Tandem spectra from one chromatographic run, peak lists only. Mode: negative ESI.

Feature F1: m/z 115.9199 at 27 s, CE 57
m/e;Intensity
115.920;999
99.925;831
56.897;40

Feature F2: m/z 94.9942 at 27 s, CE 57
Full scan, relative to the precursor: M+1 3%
m/e;Intensity
94.994;999
76.969;120

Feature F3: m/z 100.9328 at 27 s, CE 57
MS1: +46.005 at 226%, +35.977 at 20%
m/e;Intensity
99.925;999
100.933;124
100.945;108
100.926;38

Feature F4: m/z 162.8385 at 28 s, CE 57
m/e;Intensity
162.839;999
92.995;27
142.993;23
141.829;20
74.976;18

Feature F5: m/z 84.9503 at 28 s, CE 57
m/e;Intensity
84.950;999
68.955;134
52.961;10

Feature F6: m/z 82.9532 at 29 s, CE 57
m/e;Intensity
82.953;999
66.958;125

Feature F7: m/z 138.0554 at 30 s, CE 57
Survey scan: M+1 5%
m/e;Intensity
94.037;999
138.055;391
94.029;205

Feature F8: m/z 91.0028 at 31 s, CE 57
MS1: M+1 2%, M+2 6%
m/e;Intensity
51.462;999
84.246;945
68.656;806

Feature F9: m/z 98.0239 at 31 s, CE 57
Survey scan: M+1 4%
m/e;Intensity
98.024;999
80.815;184
68.769;161
90.804;156
79.410;155
87.754;149
53.287;141

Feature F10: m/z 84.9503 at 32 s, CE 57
m/e;Intensity
84.950;999
68.955;134
52.960;7
80.073;6

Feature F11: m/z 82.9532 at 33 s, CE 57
m/e;Intensity
82.953;999
66.958;121

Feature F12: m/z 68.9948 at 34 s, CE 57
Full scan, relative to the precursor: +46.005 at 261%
m/e;Intensity
68.995;999
61.852;42
54.516;33
55.232;33

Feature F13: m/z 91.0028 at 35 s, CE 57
m/e;Intensity
84.898;999
58.986;921
69.431;888

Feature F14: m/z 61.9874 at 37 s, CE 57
m/e;Intensity
61.987;999
52.494;10

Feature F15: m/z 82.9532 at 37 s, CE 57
m/e;Intensity
82.953;999
66.958;121
63.923;5

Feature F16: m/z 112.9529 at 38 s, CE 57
m/e;Intensity
68.995;999
112.953;70
97.929;70

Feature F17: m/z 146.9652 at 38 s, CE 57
m/e;Intensity
61.987;999
102.948;277
87.924;206
123.946;136
58.958;40
105.935;34
135.178;32

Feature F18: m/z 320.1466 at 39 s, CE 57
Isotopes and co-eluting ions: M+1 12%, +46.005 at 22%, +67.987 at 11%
m/e;Intensity
61.987;999
223.304;56
62.631;50
72.069;50
123.247;49
112.667;48
62.084;45
59.622;45

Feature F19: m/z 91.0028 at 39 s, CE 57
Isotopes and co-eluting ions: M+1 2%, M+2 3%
m/e;Intensity
85.399;999
73.292;873

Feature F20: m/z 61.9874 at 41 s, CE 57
m/e;Intensity
61.987;999

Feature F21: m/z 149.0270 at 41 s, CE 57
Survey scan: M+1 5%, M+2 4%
m/e;Intensity
149.027;999
131.556;722
58.196;719
75.817;698

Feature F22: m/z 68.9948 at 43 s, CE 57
m/e;Intensity
68.995;999
59.987;35

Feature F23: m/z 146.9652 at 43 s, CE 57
m/e;Intensity
61.987;999
102.948;126
87.924;70
123.945;56

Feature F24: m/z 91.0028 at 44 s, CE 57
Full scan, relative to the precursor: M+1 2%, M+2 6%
m/e;Intensity
56.165;999

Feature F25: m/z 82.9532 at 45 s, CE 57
m/e;Intensity
82.953;999
66.958;118

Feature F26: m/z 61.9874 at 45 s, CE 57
m/e;Intensity
61.987;999

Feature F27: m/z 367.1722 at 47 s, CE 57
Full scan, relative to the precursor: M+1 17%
m/e;Intensity
183.082;999
116.727;247
72.042;246
67.572;197

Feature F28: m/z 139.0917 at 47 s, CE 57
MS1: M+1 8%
m/e;Intensity
139.092;999
111.008;222
74.873;142
104.936;138
50.066;116

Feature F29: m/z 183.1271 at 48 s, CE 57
m/e;Intensity
139.092;999
136.070;33
139.061;21

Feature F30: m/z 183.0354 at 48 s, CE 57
m/e;Intensity
139.092;999

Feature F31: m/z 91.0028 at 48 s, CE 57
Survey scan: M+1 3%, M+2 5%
m/e;Intensity
78.321;999
63.186;967
51.690;957
73.465;919
67.044;887
65.772;851

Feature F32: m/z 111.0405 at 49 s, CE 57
m/e;Intensity
64.156;999
71.021;997
59.490;855

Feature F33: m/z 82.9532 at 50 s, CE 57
m/e;Intensity
82.953;999
66.958;121

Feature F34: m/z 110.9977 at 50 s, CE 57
m/e;Intensity
79.974;999
75.819;944
54.574;857
53.323;856

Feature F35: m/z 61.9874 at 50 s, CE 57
m/e;Intensity
61.987;999

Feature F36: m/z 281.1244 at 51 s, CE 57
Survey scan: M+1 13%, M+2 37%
m/e;Intensity
248.018;999
131.624;967
73.680;948
171.548;919
104.936;827
95.975;798
80.197;772
98.268;770

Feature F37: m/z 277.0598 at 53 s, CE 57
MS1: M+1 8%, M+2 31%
m/e;Intensity
206.738;999
114.175;852
50.220;829
70.102;826
76.066;782
80.504;769
90.223;761

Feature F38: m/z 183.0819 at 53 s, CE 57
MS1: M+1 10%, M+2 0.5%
m/e;Intensity
183.082;999
139.092;874
112.985;31
119.907;28
51.020;24

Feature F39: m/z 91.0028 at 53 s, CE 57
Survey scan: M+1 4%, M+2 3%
m/e;Intensity
68.181;999
84.008;938
87.010;850
88.843;720

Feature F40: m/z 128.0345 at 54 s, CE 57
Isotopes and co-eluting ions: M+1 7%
m/e;Intensity
128.034;999
74.728;146

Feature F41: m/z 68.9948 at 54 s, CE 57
m/e;Intensity
68.995;999
55.674;41

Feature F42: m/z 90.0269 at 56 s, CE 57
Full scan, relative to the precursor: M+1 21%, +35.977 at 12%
m/e;Intensity
90.027;999
88.012;31
66.624;25
85.157;24

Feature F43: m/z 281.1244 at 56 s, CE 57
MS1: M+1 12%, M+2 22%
m/e;Intensity
61.987;999
152.820;178
268.056;170
91.887;167

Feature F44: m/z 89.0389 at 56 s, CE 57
m/e;Intensity
71.013;999
57.329;467
62.698;450
61.966;434

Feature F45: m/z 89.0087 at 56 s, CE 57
m/e;Intensity
62.660;999
87.009;991
70.144;935
61.955;932

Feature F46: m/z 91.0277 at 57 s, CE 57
m/e;Intensity
91.028;999
61.102;62
84.148;56

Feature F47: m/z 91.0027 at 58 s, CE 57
m/e;Intensity
86.667;999
52.331;965
87.630;905
78.642;830
86.167;825

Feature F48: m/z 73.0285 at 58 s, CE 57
m/e;Intensity
73.029;999
70.954;12

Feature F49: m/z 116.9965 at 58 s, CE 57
m/e;Intensity
73.029;999
99.008;107

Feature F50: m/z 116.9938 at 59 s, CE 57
m/e;Intensity
73.029;999
99.008;99

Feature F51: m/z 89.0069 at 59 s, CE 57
m/e;Intensity
71.013;999

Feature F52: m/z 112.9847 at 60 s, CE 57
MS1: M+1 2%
m/e;Intensity
68.995;999
112.985;48

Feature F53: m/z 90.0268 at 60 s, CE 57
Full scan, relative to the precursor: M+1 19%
m/e;Intensity
90.027;999
72.016;52
60.918;27
55.982;27

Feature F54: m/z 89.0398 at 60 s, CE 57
m/e;Intensity
71.013;999
87.008;906
85.527;854
76.589;853
55.528;798
59.156;748

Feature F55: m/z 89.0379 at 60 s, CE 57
m/e;Intensity
71.013;999
74.576;564
72.904;517
51.111;495
83.172;485
63.430;482
64.515;479

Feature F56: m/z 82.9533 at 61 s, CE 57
m/e;Intensity
82.953;999
66.958;122
62.450;12
53.976;8

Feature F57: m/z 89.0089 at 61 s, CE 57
m/e;Intensity
71.013;999
71.091;956
72.066;760

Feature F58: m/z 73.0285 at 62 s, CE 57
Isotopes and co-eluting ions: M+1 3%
m/e;Intensity
73.029;999
61.950;14

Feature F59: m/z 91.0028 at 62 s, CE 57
m/e;Intensity
51.828;999
75.823;995
73.585;948
50.611;928
69.809;900
80.828;879
51.613;857

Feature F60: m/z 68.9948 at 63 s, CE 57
m/e;Intensity
68.995;999
57.787;55
62.359;48

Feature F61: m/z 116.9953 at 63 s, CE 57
m/e;Intensity
73.029;999
99.008;94

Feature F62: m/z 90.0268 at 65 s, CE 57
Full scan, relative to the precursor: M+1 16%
m/e;Intensity
90.027;999
69.121;94

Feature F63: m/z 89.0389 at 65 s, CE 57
m/e;Intensity
71.013;999
63.514;661
87.008;628
75.690;594
53.712;578
87.199;567
59.845;547
74.230;513

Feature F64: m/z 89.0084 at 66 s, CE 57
m/e;Intensity
71.013;999
87.008;628
55.092;520

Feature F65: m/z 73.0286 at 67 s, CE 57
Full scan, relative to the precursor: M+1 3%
m/e;Intensity
73.029;999
71.159;28

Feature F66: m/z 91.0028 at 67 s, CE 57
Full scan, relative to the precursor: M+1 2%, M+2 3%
m/e;Intensity
83.401;999
71.358;990
79.124;884

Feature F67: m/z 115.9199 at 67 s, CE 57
m/e;Intensity
115.920;999
99.925;761
57.652;81
82.510;80
77.693;74
96.293;74
57.842;68

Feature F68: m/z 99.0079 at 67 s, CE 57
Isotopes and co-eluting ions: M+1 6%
m/e;Intensity
99.008;999
71.013;297

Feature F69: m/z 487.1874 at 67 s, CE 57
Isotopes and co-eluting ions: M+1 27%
m/e;Intensity
79.637;999
105.111;932
118.739;879
210.611;847
109.963;846
58.484;821

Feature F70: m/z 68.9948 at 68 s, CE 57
m/e;Intensity
68.995;999

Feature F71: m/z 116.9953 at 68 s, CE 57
m/e;Intensity
73.029;999
99.008;84
99.925;27

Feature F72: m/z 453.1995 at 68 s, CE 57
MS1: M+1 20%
m/e;Intensity
106.270;999
245.453;938
227.103;931
410.693;912
136.461;819
83.849;798
85.776;797
154.956;789
67.503;736
55.888;715

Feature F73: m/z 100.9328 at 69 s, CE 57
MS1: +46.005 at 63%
m/e;Intensity
100.933;999
86.155;451
57.505;446
68.327;378
59.435;326

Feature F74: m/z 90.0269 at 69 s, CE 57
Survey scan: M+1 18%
m/e;Intensity
90.027;999
56.853;248
65.800;206
51.686;203
74.249;195
69.141;188

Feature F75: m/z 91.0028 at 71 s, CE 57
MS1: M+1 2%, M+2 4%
m/e;Intensity
73.534;999
65.481;951
62.341;879

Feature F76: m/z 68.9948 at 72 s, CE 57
m/e;Intensity
68.995;999

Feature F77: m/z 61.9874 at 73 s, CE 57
m/e;Intensity
61.987;999
56.300;35

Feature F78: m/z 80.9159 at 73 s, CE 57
m/e;Intensity
80.916;999

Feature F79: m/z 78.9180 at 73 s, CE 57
m/e;Intensity
78.918;999
63.944;12
63.961;5

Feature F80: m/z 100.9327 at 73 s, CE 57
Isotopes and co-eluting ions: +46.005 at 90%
m/e;Intensity
100.933;999
57.400;431
58.442;364

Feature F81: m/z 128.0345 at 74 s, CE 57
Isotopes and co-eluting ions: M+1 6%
m/e;Intensity
128.035;999
105.877;131
124.912;128
59.633;122
83.677;117
112.353;114
97.206;112

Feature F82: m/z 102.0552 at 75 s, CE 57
m/e;Intensity
102.055;999
60.166;192

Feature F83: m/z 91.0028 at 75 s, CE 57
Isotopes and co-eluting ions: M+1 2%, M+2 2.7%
m/e;Intensity
59.219;999
65.689;912
66.505;905
54.277;880

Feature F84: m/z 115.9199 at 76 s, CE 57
m/e;Intensity
115.920;999
99.925;648

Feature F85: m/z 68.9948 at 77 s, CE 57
m/e;Intensity
68.995;999

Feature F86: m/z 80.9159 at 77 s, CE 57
m/e;Intensity
80.916;999

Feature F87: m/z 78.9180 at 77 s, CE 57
m/e;Intensity
78.918;999

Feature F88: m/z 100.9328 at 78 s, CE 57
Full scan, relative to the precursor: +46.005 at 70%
m/e;Intensity
99.925;999
100.933;120
100.945;53

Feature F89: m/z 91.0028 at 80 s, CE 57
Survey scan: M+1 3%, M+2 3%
m/e;Intensity
60.843;999
61.914;940
71.309;914
70.992;828

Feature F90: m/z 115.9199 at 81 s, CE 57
m/e;Intensity
115.920;999
99.925;723
82.896;77

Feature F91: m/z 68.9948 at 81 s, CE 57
m/e;Intensity
68.995;999
67.679;52

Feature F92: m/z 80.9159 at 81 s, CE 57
m/e;Intensity
80.916;999

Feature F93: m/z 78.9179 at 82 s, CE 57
m/e;Intensity
78.918;999

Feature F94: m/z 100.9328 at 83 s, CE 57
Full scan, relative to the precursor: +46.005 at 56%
m/e;Intensity
100.933;999
51.811;494
77.529;456

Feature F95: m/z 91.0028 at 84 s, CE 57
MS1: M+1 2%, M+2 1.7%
m/e;Intensity
83.253;999
50.499;963
68.968;906
52.444;892
62.683;892
81.562;874
67.116;848

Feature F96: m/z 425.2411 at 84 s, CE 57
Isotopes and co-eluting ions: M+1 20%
m/e;Intensity
425.240;999
149.868;168
101.194;154
50.145;151
79.562;150
82.031;148
54.471;144
58.561;143

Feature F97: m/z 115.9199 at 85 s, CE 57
m/e;Intensity
115.920;999
99.925;661
108.052;58

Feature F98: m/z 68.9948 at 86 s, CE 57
m/e;Intensity
68.995;999
54.720;56

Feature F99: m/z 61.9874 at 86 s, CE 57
m/e;Intensity
61.987;999

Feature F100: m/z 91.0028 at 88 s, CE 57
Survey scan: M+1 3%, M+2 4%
m/e;Intensity
79.129;999

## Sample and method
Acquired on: Thermo Q Exactive HF hybrid Orbitrap
Run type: medium control
Medium: Brain Heart Infusion
Dose: 20 µM
Material: bacterial growth medium
Treatment: Tolazamide
Project: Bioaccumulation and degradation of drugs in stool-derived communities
